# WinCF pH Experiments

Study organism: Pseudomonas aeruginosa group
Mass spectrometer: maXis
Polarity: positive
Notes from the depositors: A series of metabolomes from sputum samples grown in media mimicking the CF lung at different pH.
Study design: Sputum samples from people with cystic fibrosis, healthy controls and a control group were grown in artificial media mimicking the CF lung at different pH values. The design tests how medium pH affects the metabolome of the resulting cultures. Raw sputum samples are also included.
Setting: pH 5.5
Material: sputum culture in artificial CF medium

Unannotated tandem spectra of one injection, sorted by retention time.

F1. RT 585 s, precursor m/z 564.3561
561.3903; 999 | 197.0800; 888 | 564.3541; 677 | 503.3317; 564 | 181.0828; 559 | 179.0693; 524 | 451.2215; 495 | 266.1411; 373
248.1253; 306 | 236.1314; 298 | 199.0954; 289 | 562.3940; 286 | 504.3336; 280 | 151.0736; 258 | 202.1166; 251 | 264.2634; 242
239.0913; 240 | 501.3714; 238 | 109.0989; 229 | 276.1137; 211 | 425.3854; 211 | 426.4064; 209 | 505.3480; 209 | 310.3146; 204
388.2374; 202 | 449.2753; 191 | 453.2440; 184 | 506.3515; 182 | 389.2485; 180 | 112.0905; 178 | 254.1412; 175 | 108.0861; 169
452.2263; 169 | 135.0818; 162 | 199.1237; 160 | 198.0830; 153

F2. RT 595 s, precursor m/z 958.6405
572.3885; 999 | 621.3064; 360 | 622.3120; 191 | 573.3949; 125 | 566.4169; 116 | 565.2449; 105 | 482.5211; 99 | 425.3968; 86
567.4163; 83 | 335.1752; 77 | 338.3383; 64 | 566.2573; 61 | 241.2007; 60 | 494.5682; 57 | 509.1907; 52 | 623.3111; 51
271.2025; 50 | 511.1917; 50 | 249.1342; 45 | 486.3510; 45 | 413.2584; 43 | 577.5193; 40 | 591.3833; 40 | 564.3627; 38
483.5272; 38 | 165.1136; 36 | 573.4945; 35 | 825.6200; 34 | 317.1809; 34 | 473.3199; 34 | 496.3018; 34 | 572.5205; 33
266.1402; 33 | 569.4191; 33 | 286.3141; 32 | 264.2670; 31

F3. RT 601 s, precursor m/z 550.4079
248.1268; 999 | 202.1219; 487 | 266.1384; 263 | 355.2570; 235 | 225.1230; 222 | 234.1123; 181 | 337.2445; 176 | 220.1322; 175
230.1158; 160 | 203.1243; 154 | 468.3875; 144 | 508.5427; 141 | 175.1091; 126 | 249.1306; 119 | 221.1160; 102 | 439.3170; 98
221.1397; 86 | 324.1453; 76 | 243.1345; 75 | 97.0302; 70 | 254.3191; 70 | 193.1193; 68 | 203.1051; 67 | 278.1319; 67
174.1246; 65 | 149.0566; 62 | 161.0949; 62 | 266.2841; 62 | 202.1593; 61 | 467.3791; 59 | 211.1670; 58 | 212.1263; 58
149.1347; 57 | 427.4725; 57 | 120.0892; 56 | 127.0827; 56

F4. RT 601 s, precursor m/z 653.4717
310.1636; 999 | 101.0692; 860 | 292.1545; 811 | 274.1434; 606 | 246.1491; 345 | 256.1324; 275 | 228.1369; 264 | 650.4577; 262
313.3296; 254 | 334.1628; 254 | 264.2686; 225 | 183.2086; 217 | 368.1971; 210 | 312.3221; 197 | 422.2903; 190 | 465.3214; 185
540.3464; 176 | 651.4704; 176 | 383.2736; 160 | 335.1657; 159 | 248.1343; 152 | 84.0879; 146 | 102.0796; 146 | 180.1328; 145
294.1561; 145 | 637.4939; 145 | 486.3595; 136 | 256.1706; 134 | 260.1405; 132 | 446.2720; 129 | 423.2819; 127 | 603.5351; 123
87.9632; 120 | 173.1300; 120 | 196.0755; 120 | 377.2331; 118

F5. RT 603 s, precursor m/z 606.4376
276.1606; 999 | 322.1643; 687 | 434.2876; 522 | 336.1789; 435 | 258.1480; 392 | 606.4348; 362 | 217.1222; 287 | 235.1353; 270
304.1551; 220 | 435.2923; 181 | 494.3106; 169 | 604.5938; 163 | 323.1699; 157 | 294.1687; 137 | 259.1264; 107 | 547.4233; 102
364.1778; 95 | 189.1438; 93 | 248.1345; 92 | 276.1960; 92 | 382.1883; 89 | 216.1327; 88 | 388.2833; 87 | 120.0767; 83
121.1070; 82 | 177.1605; 82 | 495.3224; 82 | 546.4099; 81 | 604.4106; 80 | 119.0811; 77 | 143.0803; 77 | 284.2970; 77
351.3298; 77 | 375.2607; 77 | 198.1332; 76 | 219.1318; 76

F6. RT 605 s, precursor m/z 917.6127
415.1758; 999 | 527.2996; 996 | 471.2372; 721 | 637.3006; 590 | 581.2349; 545 | 693.3639; 410 | 472.2392; 323 | 416.1788; 304
619.2887; 304 | 528.3064; 287 | 563.2289; 257 | 675.3538; 240 | 732.4127; 228 | 638.3007; 193 | 694.3633; 190 | 731.4194; 189
639.4244; 178 | 749.4254; 172 | 582.2401; 163 | 529.3043; 154 | 676.3575; 144 | 259.1705; 133 | 219.1712; 116 | 750.4230; 116
564.2283; 116 | 583.3658; 112 | 494.5760; 100 | 733.4227; 99 | 620.2970; 98 | 583.2507; 93 | 415.2389; 88 | 149.0605; 75
527.2139; 74 | 283.9951; 73 | 417.1787; 71 | 522.5972; 69

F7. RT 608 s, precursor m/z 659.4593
659.4614; 999 | 599.4316; 336 | 487.3137; 255 | 577.4522; 212 | 465.3435; 129 | 269.1450; 121 | 225.1523; 117 | 239.0881; 113
225.0727; 111 | 547.3405; 111 | 270.1642; 105 | 181.0441; 101 | 335.1919; 98 | 338.3361; 94 | 279.1654; 93 | 600.4395; 91
624.5740; 91 | 221.0785; 90 | 251.1408; 90 | 334.7696; 87 | 487.4397; 87 | 153.1277; 86 | 215.9978; 85 | 237.0821; 85
266.1452; 85 | 363.2639; 82 | 424.2861; 82 | 445.2685; 82 | 243.2152; 81 | 295.1111; 81 | 305.1387; 81 | 127.0898; 79
307.2188; 79 | 358.2557; 78 | 363.1826; 78 | 287.1361; 77

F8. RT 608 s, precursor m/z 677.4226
677.4224; 999 | 239.0932; 851 | 617.3967; 427 | 184.0743; 412 | 195.0996; 350 | 674.4534; 341 | 313.1693; 293 | 618.4130; 267
258.1028; 248 | 261.0762; 243 | 251.0839; 224 | 494.5634; 219 | 309.0914; 215 | 280.0877; 212 | 338.3434; 203 | 297.0900; 200
369.2271; 198 | 341.3570; 184 | 394.2234; 184 | 370.2246; 181 | 243.1594; 176 | 279.0828; 176 | 495.5616; 176 | 105.0740; 169
291.1562; 169 | 335.2462; 169 | 477.3176; 167 | 181.0468; 165 | 252.1212; 165 | 322.7785; 160 | 207.0634; 157 | 381.2703; 155
545.4425; 155 | 146.0988; 153 | 674.6412; 153 | 128.1047; 148

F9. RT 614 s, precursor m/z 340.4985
88.1109; 999 | 116.1544; 739 | 283.9927; 739 | 83.1176; 682 | 100.1150; 634 | 175.1892; 634 | 125.1484; 624 | 81.1033; 615
213.2066; 605 | 130.1736; 596 | 121.1527; 567 | 236.2079; 509 | 86.0912; 500 | 97.0923; 490 | 97.1354; 490 | 109.1418; 471
338.6559; 461 | 296.2675; 451 | 134.1138; 442 | 248.3069; 355 | 233.2440; 346 | 336.7487; 336 | 110.0482; 317 | 298.2464; 298

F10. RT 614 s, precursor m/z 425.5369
158.0601; 999 | 314.3313; 972 | 95.0868; 945 | 111.0601; 918 | 97.1041; 891 | 105.1136; 878 | 185.1553; 864 | 423.3148; 864
108.8771; 810 | 165.2005; 810 | 151.1702; 797 | 137.1517; 770 | 177.2046; 770 | 95.1275; 756 | 121.1483; 729 | 125.1418; 702
189.2411; 702 | 216.2366; 688 | 365.3563; 648 | 338.3011; 608 | 106.1087; 594 | 201.2469; 580 | 343.2671; 580 | 214.2181; 567

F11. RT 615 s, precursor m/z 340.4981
88.1145; 999 | 251.1565; 514 | 121.1526; 485 | 149.0848; 450 | 99.0870; 442 | 79.0855; 428 | 256.2838; 414 | 179.2004; 407
95.1217; 371 | 323.3949; 371 | 324.3968; 350 | 136.1731; 342 | 269.3009; 335 | 223.2627; 328 | 247.2583; 328 | 327.9337; 314
240.9432; 285 | 310.3219; 278 | 167.1354; 271 | 223.9287; 271 | 185.1768; 250 | 241.2396; 214 | 337.9609; 214 | 335.1960; 207
336.9747; 193

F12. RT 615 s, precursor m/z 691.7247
691.7254; 999 | 251.1934; 522 | 688.7642; 281 | 269.2149; 280 | 689.7577; 240 | 631.6861; 206 | 632.7008; 190 | 270.2165; 188
233.1738; 174 | 325.2980; 159 | 252.1976; 143 | 187.1502; 119 | 279.2679; 119 | 580.5707; 119 | 205.1685; 110 | 223.1898; 108
307.2753; 108 | 206.1759; 91 | 326.2964; 89 | 383.3932; 88 | 364.3800; 83 | 560.7922; 81 | 137.0423; 76 | 212.1684; 76
671.8873; 76 | 234.1762; 75 | 336.3068; 74 | 310.2834; 72 | 349.3793; 72 | 409.8357; 72 | 123.0883; 71 | 124.1361; 71
347.3383; 71 | 512.7999; 71 | 120.0674; 70 | 131.1416; 70
